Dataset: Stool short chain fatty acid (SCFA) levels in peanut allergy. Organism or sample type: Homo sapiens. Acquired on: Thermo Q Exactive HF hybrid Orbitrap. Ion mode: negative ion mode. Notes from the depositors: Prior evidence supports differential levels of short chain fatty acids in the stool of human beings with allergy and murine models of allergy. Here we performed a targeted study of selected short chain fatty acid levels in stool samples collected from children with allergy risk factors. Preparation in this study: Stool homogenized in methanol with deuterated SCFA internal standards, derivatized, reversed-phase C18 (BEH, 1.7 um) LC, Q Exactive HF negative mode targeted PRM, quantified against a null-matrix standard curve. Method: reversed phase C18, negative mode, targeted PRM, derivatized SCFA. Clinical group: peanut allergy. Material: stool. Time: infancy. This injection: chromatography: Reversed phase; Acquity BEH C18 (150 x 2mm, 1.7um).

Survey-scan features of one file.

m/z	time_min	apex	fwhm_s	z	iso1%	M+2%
293.885	8.86	1.5e4	59	-	-	-
345.171	8.86	6.7e3	3	-	-	-
349.109	8.87	6.0e3	6	-	-	-
343.122	8.87	2.6e4	15	-	-	-
416.230	8.87	5.8e3	3	-	-	-
204.966	8.87	5.6e3	35	-	-	-
321.943	8.87	5.2e3	7	-	-	-
171.831	8.88	7.4e3	4	-	-	-
257.140	8.89	1.4e4	8	-	-	-
174.998	8.89	9.3e3	3	-	-	-
235.992	8.89	6.6e3	2	-	-	-
307.119	8.89	5.7e3	2	-	-	-
385.939	8.89	5.5e3	28	-	-	-
344.126	8.89	5.8e3	8	-	-	-
173.118	8.90	7.1e3	36	-	-	-
273.135	8.90	6.4e3	18	-	-	-
316.897	8.90	5.3e3	13	-	-	-
235.862	8.90	9.9e3	12	-	-	-
227.129	8.90	7.4e3	27	-	-	-
261.099	8.90	1.3e4	3	-	-	-
174.914	8.90	1.3e4	19	-	-	-
166.926	8.90	6.6e3	33	-	-	-
394.176	8.90	5.5e3	3	-	-	-
324.095	8.90	5.3e3	2	-	-	-
255.124	8.90	5.1e3	16	-	-	-
294.985	8.91	7.9e3	32	-	-	-
307.105	8.91	1.3e4	3	-	-	-
214.018	8.91	5.2e3	12	-	-	-
411.855	8.92	5.7e3	25	-	-	-
430.929	8.92	5.5e3	17	-	-	-
415.217	8.93	5.9e3	2	-	-	-
195.060	8.93	5.3e3	12	-	-	-
282.954	8.93	5.4e3	21	-	-	-
168.836	8.93	5.2e3	3	-	-	-
201.076	8.93	5.1e3	9	-	-	-
159.102	8.94	1.5e4	13	-	-	-
322.141	8.94	1.3e4	3	-	-	-
325.901	8.94	1.0e4	32	-	-	-
176.883	8.94	8.8e3	26	-	-	-
204.956	8.94	6.0e3	6	-	-	-
